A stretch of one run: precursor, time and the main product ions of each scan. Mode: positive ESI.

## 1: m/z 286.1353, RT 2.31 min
Product m/z  norm. int. %
108.0434  3
110.0696  9
114.0533  3
116.0154  3
116.0700  100
117.0732  6
118.0727  3
118.0858  3
120.0801  3
128.0487  3
128.0702  28
129.1010  6
130.0860  4
132.0428  5
143.1172  14
144.0424  3
146.0596  7
171.1132  6
173.0916  11
174.0547  14
183.0588  3
187.1076  11
192.0914  5
193.0966  5
211.1431  4
220.0864  4
221.0905  7
269.0596  4

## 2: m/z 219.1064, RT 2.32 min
Product m/z  norm. int. %
103.0526  8
106.0647  10
115.0541  17
117.0569  92
118.0639  97
119.0674  13
128.0622  21
129.0691  70
130.0647  64
131.0728  21
132.0439  12
132.0797  31
142.0640  8
143.0723  48
144.0798  34
146.0595  53
146.0957  12
151.1221  13
154.0630  11
156.0804  100
157.0862  34
158.0956  38
173.1071  7
174.0916  7
177.1026  13
184.0772  22
191.0857  28
202.0860  15

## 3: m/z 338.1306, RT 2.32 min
Product m/z  norm. int. %
96.0072  11
98.0589  7
100.0368  4
103.0532  5
107.0485  12
110.0704  9
113.0709  4
113.1080  7
116.0712  5
120.0799  100
121.0841  7
127.0497  8
134.0710  14
134.9557  11
136.0748  20
138.0916  18
141.1018  11
145.0600  13
149.0590  5
154.0722  4
155.0815  9
166.0867  26
177.1023  8
180.0770  30
183.1130  16
209.1287  5
261.1229  21
262.1266  4

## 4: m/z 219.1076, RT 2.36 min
Product m/z  norm. int. %
106.0640  6
110.0711  4
115.0539  11
117.0563  100
118.0640  57
119.0690  5
128.0612  22
129.0690  42
130.0647  46
131.0694  10
132.0794  18
142.0642  9
143.0726  32
144.0790  16
145.0851  5
146.0597  39
146.0961  14
147.0629  4
154.0651  4
155.0682  4
156.0805  76
157.0858  14
158.0957  24
170.1527  3
174.0923  4
184.0762  19
191.0849  7
202.0856  13

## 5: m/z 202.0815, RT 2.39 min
Product m/z  norm. int. %
99.0625  5
103.0531  8
115.0534  13
116.0588  3
117.0564  100
118.0639  69
119.0666  6
120.0798  16
125.1139  6
127.0533  6
128.0614  40
129.0690  50
130.0650  41
131.0684  6
132.0438  6
132.0804  19
142.0640  8
143.0722  34
144.0766  5
146.0601  20
154.0681  8
155.0601  8
155.0751  10
156.0805  62
157.0875  16
158.0963  11
184.0763  10
198.1310  5

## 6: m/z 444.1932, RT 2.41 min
Product m/z  norm. int. %
102.0532  8
116.0696  5
130.0491  5
134.0591  4
136.0753  3
142.0858  3
147.0766  4
148.0592  2
152.0699  9
164.1066  11
180.0650  7
197.1294  2
205.1337  5
207.1497  5
213.1236  17
214.1259  2
223.1426  3
251.1391  100
252.1418  13
279.1345  19
280.1358  4
426.1878  17
427.1892  3

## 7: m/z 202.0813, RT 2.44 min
Product m/z  norm. int. %
98.0592  4
103.0529  13
110.0703  5
114.0419  5
115.0533  17
116.0613  4
117.0567  100
118.0639  75
119.0685  9
120.0797  14
127.0539  4
128.0616  38
129.0688  60
130.0649  44
131.0694  3
132.0433  6
132.0807  20
142.0648  13
143.0724  32
144.0769  6
146.0592  27
147.0623  4
154.0651  11
155.0718  10
156.0802  67
157.0867  14
158.0964  12
184.0759  11

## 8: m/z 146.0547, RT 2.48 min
Product m/z  norm. int. %
95.0472  17
101.0362  14
102.0319  16
102.0507  14
103.0543  100
104.0602  12
105.0438  23
106.0644  84
108.0668  22
113.0256  11
115.0533  42
116.0479  23
117.0571  98
118.0647  100
119.0578  13
121.0634  9
121.0803  14
124.0634  10
128.0497  52
129.0453  18
130.0445  10
130.0647  72
131.0489  10
131.0724  54
134.0817  8
143.0744  30
144.0413  11
144.0751  28

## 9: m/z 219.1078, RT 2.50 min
Product m/z  norm. int. %
106.0640  6
115.0533  13
117.0565  97
118.0640  73
119.0677  6
128.0612  26
129.0690  63
130.0648  58
131.0712  11
132.0442  4
132.0798  23
142.0650  9
143.0724  44
144.0802  44
145.0842  9
146.0598  48
146.0958  17
147.0618  6
154.0648  7
155.0692  5
156.0803  100
157.0861  19
158.0961  30
159.0990  5
174.0909  5
184.0759  20
202.0859  16
203.0895  4

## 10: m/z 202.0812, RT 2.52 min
Product m/z  norm. int. %
98.0592  4
99.0615  3
103.0529  5
115.0533  17
117.0566  100
118.0639  67
119.0675  7
120.0803  9
125.1152  3
127.0534  6
128.0613  38
129.0691  65
130.0647  40
132.0435  7
132.0802  17
141.0556  3
142.0639  10
143.0722  39
144.0763  4
146.0603  24
147.0619  3
154.0660  10
155.0736  10
156.0801  73
157.0871  18
158.0962  18
184.0749  7
198.1318  4

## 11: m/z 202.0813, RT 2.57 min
Product m/z  norm. int. %
99.0619  6
101.0776  3
103.0529  7
104.0484  3
115.0535  21
116.0580  4
117.0567  100
118.0640  58
119.0677  5
125.1132  4
127.0530  5
128.0612  41
129.0691  57
130.0648  44
131.0685  4
132.0436  6
132.0794  12
142.0645  11
143.0727  35
146.0596  24
154.0658  16
155.0734  14
156.0804  69
157.0872  19
158.0967  15
170.1371  3
184.0754  10
198.1324  3

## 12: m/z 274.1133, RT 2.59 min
Product m/z  norm. int. %
98.0589  8
110.0698  11
112.0867  4
113.0704  16
118.0643  3
120.0802  23
124.1112  9
129.0663  3
130.0648  20
141.1383  4
142.0644  4
144.0438  12
154.0728  6
155.0601  10
157.0611  27
167.0608  6
169.0760  10
169.1342  10
183.0906  12
184.0870  38
185.0935  4
197.1285  75
198.1309  8
212.1183  100
213.1210  12
230.1290  4
231.1128  3
238.0976  4

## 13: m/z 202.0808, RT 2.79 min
Product m/z  norm. int. %
98.0588  3
103.0530  5
115.0532  18
116.0597  4
117.0565  100
118.0639  67
119.0672  5
125.1152  4
127.0546  4
128.0615  37
129.0689  55
130.0652  43
131.0692  5
132.0446  5
132.0805  13
141.0569  3
142.0643  14
143.0721  33
144.0757  6
146.0595  24
154.0653  12
155.0727  11
156.0802  71
157.0868  16
158.0967  11
159.0998  4
184.0764  10
198.1302  5

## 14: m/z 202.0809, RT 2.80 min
Product m/z  norm. int. %
98.0589  3
103.0528  4
115.0538  19
116.0598  3
117.0564  100
118.0639  62
119.0675  5
127.0541  4
128.0616  33
129.0689  59
130.0651  39
131.0685  4
132.0447  6
132.0796  12
141.0574  3
142.0651  13
143.0721  32
144.0756  4
146.0594  25
147.0634  3
154.0651  11
155.0724  10
156.0804  72
157.0866  15
158.0961  14
184.0752  12
198.1304  3
202.0826  3

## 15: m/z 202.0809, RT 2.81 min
Product m/z  norm. int. %
103.0529  4
104.0490  3
115.0532  18
116.0584  4
117.0567  100
118.0639  67
119.0681  7
127.0538  4
128.0612  43
129.0689  62
130.0648  40
131.0683  5
132.0443  5
132.0801  15
141.0561  3
142.0641  13
143.0724  37
144.0763  5
146.0592  22
147.0627  3
154.0659  9
155.0632  7
155.0721  8
156.0803  66
157.0865  17
158.0958  16
184.0764  10
202.0836  3

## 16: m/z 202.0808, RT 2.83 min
Product m/z  norm. int. %
103.0523  3
115.0529  15
116.0603  3
117.0566  100
118.0641  69
119.0674  8
125.1144  2
127.0528  4
128.0611  35
129.0692  58
130.0652  35
131.0684  5
132.0442  6
132.0803  13
141.0567  3
142.0647  12
143.0727  36
144.0766  3
146.0594  22
147.0640  2
154.0653  10
155.0618  7
156.0803  58
157.0865  17
158.0960  14
166.0649  3
184.0764  8

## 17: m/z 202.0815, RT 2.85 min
Product m/z  norm. int. %
96.0068  2
103.0531  4
115.0535  20
116.0609  4
117.0564  100
118.0640  65
119.0676  6
127.0544  4
128.0614  37
129.0690  58
130.0648  45
131.0686  3
132.0443  6
132.0800  11
141.0570  4
142.0642  16
143.0724  33
144.0750  4
146.0595  18
154.0650  12
155.0695  8
156.0802  64
157.0869  14
158.0961  10
184.0756  10

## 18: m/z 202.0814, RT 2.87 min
Product m/z  norm. int. %
103.0531  4
115.0538  18
116.0589  3
117.0564  100
118.0642  69
119.0674  6
127.0535  5
128.0612  39
129.0691  58
130.0649  39
131.0689  4
131.0845  2
132.0440  6
132.0799  12
142.0644  14
143.0724  33
144.0758  4
146.0596  22
147.0626  3
154.0648  11
155.0715  8
156.0804  60
157.0874  17
158.0960  11
166.0645  2
184.0754  9

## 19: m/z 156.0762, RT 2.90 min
Product m/z  norm. int. %
95.0582  28
102.0446  14
103.0529  12
104.0483  7
107.0606  8
110.0812  7
114.0471  8
115.0526  34
116.0554  12
116.9763  6
117.0572  66
118.0647  17
120.0719  8
123.0880  10
127.0538  25
128.0607  100
128.1052  8
129.0679  45
130.0654  38
131.0681  9
140.0506  9
141.0561  15
142.0656  24
143.0730  79
144.0771  15
153.1371  11
154.0652  32
156.0797  33

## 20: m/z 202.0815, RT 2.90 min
Product m/z  norm. int. %
103.0528  4
104.0490  3
115.0535  22
116.0590  4
117.0566  100
118.0641  71
119.0675  5
127.0538  5
128.0614  40
129.0691  62
130.0652  37
131.0686  4
132.0441  6
132.0801  13
141.0569  4
142.0644  12
143.0726  34
144.0760  5
146.0596  25
147.0617  2
154.0646  13
155.0648  4
156.0805  64
157.0867  15
158.0961  12
166.0671  3
184.0765  10
202.0846  2

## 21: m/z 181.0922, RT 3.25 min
Product m/z  norm. int. %
95.0467  6
97.9680  41
100.0755  6
101.0026  32
105.0548  7
107.0595  13
108.0673  12
112.1102  28
113.0336  16
115.0525  11
117.0573  13
118.9412  7
121.0751  34
122.0829  43
123.0906  12
124.0723  6
125.0710  100
126.0763  9
132.0785  7
133.0750  11
135.0908  78
136.1001  19
138.0825  6
140.0022  6
144.0537  6
153.1013  11
162.0911  10
163.0854  13

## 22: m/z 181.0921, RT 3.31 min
Product m/z  norm. int. %
95.0590  6
96.0671  4
96.0790  6
97.0740  5
97.9665  7
98.0602  7
101.0016  19
106.0632  4
107.0597  5
112.1114  29
113.0359  12
114.0906  10
118.0666  5
120.0688  4
121.0753  38
122.0833  13
123.0907  4
125.0700  100
126.0740  6
128.0577  12
133.0762  5
135.0907  58
136.0990  16
153.1018  13
163.0857  5
164.1077  7
168.0675  5
179.1249  6

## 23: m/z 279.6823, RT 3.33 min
Product m/z  norm. int. %
98.0771  4
105.0315  3
106.0646  5
110.0703  31
115.0536  7
116.0701  5
120.0556  5
120.0798  20
130.0639  5
138.0909  5
155.0602  4
183.1503  12
189.0719  4
190.0784  6
191.0856  49
192.0933  82
193.0971  16
195.1495  6
202.0784  17
203.0854  26
204.0918  16
205.1007  11
206.1521  16
219.0804  4
220.0881  100
221.0918  17
231.0799  4
235.1108  9

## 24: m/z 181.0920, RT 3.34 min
Product m/z  norm. int. %
96.0438  3
96.0674  3
97.0745  4
97.9678  7
98.0602  14
101.0028  4
107.0589  7
109.0756  4
112.1116  6
113.0333  8
114.0890  5
115.0531  6
118.0634  3
119.0584  4
120.0640  5
121.0754  20
122.0828  13
123.0878  3
125.0705  100
126.0742  9
130.0279  3
135.0914  25
136.0960  5
137.1057  5
150.0901  3
153.1008  15
163.0876  4
164.1063  5

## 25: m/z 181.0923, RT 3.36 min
Product m/z  norm. int. %
96.0448  2
96.0804  4
97.0749  6
97.9683  3
98.0593  8
101.0015  10
106.0632  3
107.0598  3
108.0793  6
110.0718  3
112.1106  17
113.0342  5
114.0908  3
120.0675  2
121.0757  12
122.0826  10
125.0704  100
126.0728  7
128.0563  2
134.0834  2
135.0908  30
136.0985  6
149.1034  3
150.0934  3
151.0887  3
153.1022  19
162.0896  3
164.1086  8

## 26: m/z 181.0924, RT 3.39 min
Product m/z  norm. int. %
95.0666  3
97.0751  5
97.9685  8
98.0585  8
99.0628  3
101.0020  5
107.0571  5
108.0663  4
108.0801  4
109.0745  5
112.1111  12
113.0334  4
114.0902  5
118.0636  3
120.0686  4
121.0754  14
122.0826  24
123.0856  3
125.0701  100
126.0726  7
128.0573  3
132.0804  3
133.0745  5
135.0916  38
136.0972  16
137.1071  5
153.1029  13
163.0868  6

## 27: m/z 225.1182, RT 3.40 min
Product m/z  norm. int. %
97.0751  2
98.0588  4
108.0435  4
125.0702  65
153.1020  11
158.0276  6
181.0970  100
182.1015  2
212.0375  15

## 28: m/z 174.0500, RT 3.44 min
Product m/z  norm. int. %
101.0019  3
101.0372  12
103.0532  4
104.0486  40
105.0461  4
117.0566  28
118.0643  68
119.0295  2
119.0692  7
128.0489  100
129.0460  20
130.0412  3
130.0646  7
131.0605  8
132.0438  91
132.1006  2
133.0472  13
145.0750  6
146.0595  24
147.0646  2

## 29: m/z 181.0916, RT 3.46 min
Product m/z  norm. int. %
97.0747  8
97.9672  10
98.0591  6
101.0010  4
107.0587  7
108.0661  6
109.0750  6
110.0711  4
112.1105  19
113.0336  12
114.0537  4
114.0906  5
115.0531  5
119.0591  5
120.0669  5
121.0753  39
122.0824  41
123.0855  5
123.1015  4
125.0704  100
133.0749  4
134.0824  6
135.0912  65
136.0984  22
137.1039  4
153.1018  18
163.0873  7
164.1079  5

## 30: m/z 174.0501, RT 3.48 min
Product m/z  norm. int. %
101.0373  10
102.0452  3
103.0538  4
104.0487  41
105.0452  4
117.0565  32
118.0641  75
119.0670  9
128.0488  100
129.0478  10
130.0393  5
130.0640  12
131.0604  7
132.0440  85
133.0479  11
145.0753  4
146.0595  26
147.0630  5
174.0540  4

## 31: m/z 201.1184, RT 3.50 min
Product m/z  norm. int. %
95.0600  46
96.0070  53
96.0436  23
98.0615  67
100.0766  25
109.0764  34
110.0595  27
110.0942  24
113.1167  26
115.0536  50
116.0496  59
117.0552  46
118.0632  76
121.0746  24
124.1101  36
128.0615  65
129.0692  27
130.0667  45
134.0280  29
135.0919  27
140.0488  29
143.0609  100
154.0705  41
155.0605  45
158.0985  22
175.0913  23
190.0774  25
199.1186  23

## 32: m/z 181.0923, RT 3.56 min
Product m/z  norm. int. %
97.0750  3
97.9684  4
98.0592  10
101.0025  3
107.0594  6
108.0744  3
109.0749  7
112.1116  8
113.0335  4
114.0904  5
115.0542  3
117.0569  2
120.0786  3
121.0755  8
122.0830  9
125.0702  100
126.0726  7
128.0609  4
135.0911  28
136.0755  5
136.0961  6
136.1122  2
137.1073  3
147.0911  2
153.1020  13
163.0848  3
164.1072  6
168.0678  6

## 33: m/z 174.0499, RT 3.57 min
Product m/z  norm. int. %
101.0385  8
102.0435  2
103.0532  4
104.0486  34
105.0446  7
109.0743  2
116.0475  2
117.0568  25
118.0642  47
119.0473  2
119.0667  5
128.0487  74
129.0484  9
130.0404  4
130.0653  3
131.0599  2
132.0440  100
133.0466  6
146.0597  22
147.0622  3
174.0534  2

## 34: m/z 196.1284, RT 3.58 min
Product m/z  norm. int. %
98.0592  8
100.0752  5
105.0687  10
106.0651  11
107.0481  5
107.0720  9
107.0848  9
108.0798  100
109.0625  5
109.0835  15
110.0590  5
111.0440  9
122.0595  10
122.0967  5
126.0539  5
134.0595  6
134.0960  7
135.1026  7
136.0754  18
136.1004  6
137.0590  8
140.0703  30
149.1053  6
150.1268  14
152.0710  9
153.0781  31
154.0856  48
178.1212  9

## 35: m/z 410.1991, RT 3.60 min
Product m/z  norm. int. %
96.0430  2
110.0706  10
110.0953  4
112.0385  6
113.1062  18
114.0907  2
114.1096  2
116.0700  4
120.0800  2
129.1018  2
138.0909  47
139.0498  20
139.0934  5
141.1021  40
142.1049  3
155.1175  10
159.0760  3
165.0298  3
183.1128  100
184.1159  9
207.1128  8
252.1344  13
253.1362  2

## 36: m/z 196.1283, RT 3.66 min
Product m/z  norm. int. %
96.0791  4
98.0593  8
100.0736  5
105.0686  9
106.0643  8
107.0842  7
108.0799  100
109.0851  5
111.0434  11
120.0809  5
122.0590  12
122.0954  5
124.0750  8
124.1113  6
125.0831  4
133.0999  5
134.0979  5
135.0930  5
136.0756  12
137.0596  5
140.0704  30
149.1062  9
150.1283  15
152.0703  7
153.0783  34
154.0856  38
155.0872  5
178.1213  7

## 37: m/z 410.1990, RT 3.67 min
Product m/z  norm. int. %
110.0700  8
110.0959  5
112.0384  4
113.1064  17
114.0902  2
116.0704  2
138.0906  58
139.0496  22
139.0944  4
140.0532  2
141.1017  41
142.1049  3
155.1172  10
156.0765  2
159.0764  2
165.0296  3
183.1128  100
184.1161  10
207.1134  6
235.1086  2
252.1350  12
253.1372  2

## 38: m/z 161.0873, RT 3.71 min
Product m/z  norm. int. %
101.0181  3
103.0550  5
105.0320  3
105.0719  4
106.0664  3
108.0443  5
114.0467  4
115.0535  100
116.0038  3
116.0560  14
117.0574  5
117.9328  3
118.0645  5
120.0421  2
121.0519  4
121.0714  3
123.0599  2
125.0723  3
130.0639  6
131.0674  3
133.0681  3
135.0763  2
140.0490  5
141.0561  8
142.0649  16
144.0781  3
145.0487  4
154.0661  3

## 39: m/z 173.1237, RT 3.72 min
Product m/z  norm. int. %
96.0638  2
97.0753  3
101.0365  11
103.0545  9
104.0485  55
105.0322  3
105.0461  5
106.9980  3
110.0585  3
116.0516  2
117.0567  31
118.0640  71
119.0663  5
123.0910  2
128.0489  100
128.1086  3
129.0492  10
130.0424  2
130.0641  13
131.0605  10
132.0438  94
132.0663  2
133.0482  9
137.0705  2
144.0477  3
146.0597  27
171.0816  2

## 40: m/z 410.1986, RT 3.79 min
Product m/z  norm. int. %
96.0072  2
110.0702  3
110.0954  6
112.0383  4
113.1065  13
138.0908  59
139.0497  20
139.0938  5
141.1018  29
142.1047  2
155.1177  11
165.0295  3
183.1128  100
184.1160  9
207.1126  7
252.1343  14

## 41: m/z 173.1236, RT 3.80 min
Product m/z  norm. int. %
97.0641  3
101.0371  7
102.0325  4
103.0531  9
104.0487  45
105.0435  4
115.0533  5
116.0477  4
117.0564  27
118.0642  43
119.0484  3
119.0671  7
128.0488  100
128.1080  4
129.0485  10
130.0402  4
130.0646  24
131.0671  7
132.0437  86
132.1015  5
133.0463  10
143.0702  3
144.0443  4
145.0767  4
146.0608  16
168.0728  3
169.0767  6
170.0807  3

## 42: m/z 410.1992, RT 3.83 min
Product m/z  norm. int. %
110.0955  7
112.0386  4
113.1065  12
138.0909  60
139.0498  21
139.0942  5
141.1017  30
142.1049  2
155.1175  11
165.0295  3
183.1128  100
184.1157  8
207.1127  7
235.1081  2
252.1345  15

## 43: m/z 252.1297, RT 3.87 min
Product m/z  norm. int. %
96.0073  5
104.0519  11
110.0699  5
117.0567  12
124.0385  9
128.1066  54
129.0690  7
130.0643  16
132.1013  19
138.0898  12
139.0504  22
144.0440  8
154.0646  56
155.0620  11
156.0797  20
165.0688  5
167.0725  23
168.0804  30
179.0602  6
180.0660  7
181.0761  100
182.0941  21
183.0915  40
193.0750  10
207.1122  5
209.1071  46
210.1082  6
211.1229  34

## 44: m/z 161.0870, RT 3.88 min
Product m/z  norm. int. %
96.0336  9
102.0496  14
103.0530  100
105.0445  15
108.0803  22
111.0415  12
115.0542  24
117.0083  9
117.0564  26
118.0526  21
118.0671  14
119.0214  14
119.0739  14
120.0806  55
122.0938  10
128.0639  9
129.0448  12
129.0686  14
130.0668  28
136.0779  14
137.0827  12
143.0716  70
144.0795  22
145.0600  10
146.0926  20
147.9524  11
148.1084  9
150.0911  16

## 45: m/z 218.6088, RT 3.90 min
Product m/z  norm. int. %
95.0495  8
96.0069  6
96.0659  5
103.0530  38
104.0557  8
105.0691  9
113.0343  9
115.0530  9
117.0560  9
118.0635  24
120.0802  100
121.0827  22
123.0536  5
128.0603  12
129.0682  5
130.0635  13
131.0618  6
132.0444  10
133.0524  5
134.0714  6
134.0961  5
135.0300  5
143.0585  7
144.0427  14
146.0960  19
165.0692  5
191.0865  26
192.0915  6

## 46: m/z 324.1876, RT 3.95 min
Product m/z  norm. int. %
98.0958  3
106.0635  3
110.0342  3
110.0625  5
116.0700  17
120.0802  3
124.1113  3
128.0501  3
128.0695  3
129.1020  3
130.0646  4
132.0437  7
135.0298  9
139.0856  5
144.0436  4
145.0749  3
146.0594  7
152.0563  35
153.1378  21
163.1236  9
174.0552  18
181.1333  100
182.1374  9
183.0583  3
209.1290  5
219.1499  3
265.1555  7
311.1646  4

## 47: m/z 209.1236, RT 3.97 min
Product m/z  norm. int. %
95.0588  8
96.0076  12
97.0387  3
97.0757  11
98.0581  9
102.0455  2
103.0531  49
104.0584  3
105.0671  6
106.0637  3
109.0754  6
114.0894  7
117.0538  3
118.0650  4
120.0545  5
120.0800  100
121.0837  8
122.0839  5
124.0969  2
137.0694  2
138.0913  4
138.1265  6
154.0739  3
163.1240  4
167.0605  3
179.1199  3
181.1342  3
183.0746  2

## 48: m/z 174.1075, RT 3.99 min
Product m/z  norm. int. %
95.0573  3
102.0444  3
103.0531  7
104.0483  49
105.0442  7
106.0361  3
115.0527  5
116.0498  5
117.0567  18
118.0641  70
119.0675  9
128.0488  100
128.1069  17
129.0471  12
130.0500  5
130.0645  9
131.0605  13
132.0442  88
132.1012  33
133.0494  10
144.0485  3
144.0783  3
145.0746  9
146.0592  31
146.0780  5
147.0606  3
149.1061  3
156.0424  6

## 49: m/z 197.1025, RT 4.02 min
Product m/z  norm. int. %
98.0574  3
100.0743  5
106.0637  3
108.0797  3
115.0529  4
117.0571  5
118.0614  3
120.0804  3
123.0910  5
124.1102  4
127.0534  8
128.0610  47
129.0691  73
130.0660  9
140.0479  4
141.0570  5
143.0584  3
149.1075  6
153.0676  3
154.0655  55
155.0708  21
156.0807  23
164.1072  3
167.0610  3
181.0762  50
182.0838  100
183.0864  15
195.0940  3

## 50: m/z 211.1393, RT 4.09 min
Product m/z  norm. int. %
96.0425  3
97.0634  2
98.0590  82
99.0627  5
99.0902  2
109.0753  3
109.0872  3
110.0604  3
112.0260  6
113.0698  4
114.0905  30
115.0940  2
120.0803  7
125.0700  3
126.0424  2
126.0778  6
127.0856  6
137.0705  6
138.1272  45
139.1299  5
153.0654  20
154.0733  100
155.0776  11
155.1539  18
166.1230  2
183.1493  34
184.1522  5
194.1180  4

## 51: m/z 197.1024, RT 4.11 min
Product m/z  norm. int. %
98.0593  2
107.0587  3
108.0804  3
115.0542  4
117.0566  4
120.0798  3
121.0751  5
122.0825  6
123.0905  6
127.0536  8
128.0614  33
129.0691  50
130.0679  4
135.0915  2
136.0979  3
140.0493  4
141.0568  3
149.1070  14
154.0649  41
155.0701  16
156.0798  20
167.0623  2
181.0761  43
182.0836  100
183.0869  15
195.0913  4

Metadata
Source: Photorhabdus or Xenorhabdus
Acquired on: impact
Preparation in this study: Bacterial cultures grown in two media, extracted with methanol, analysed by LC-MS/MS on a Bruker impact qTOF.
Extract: methanol
Method: Bruker impact qTOF LC-MS/MS
Material: bacterial culture extract
Study: PhotoXeno Thai screen
Repository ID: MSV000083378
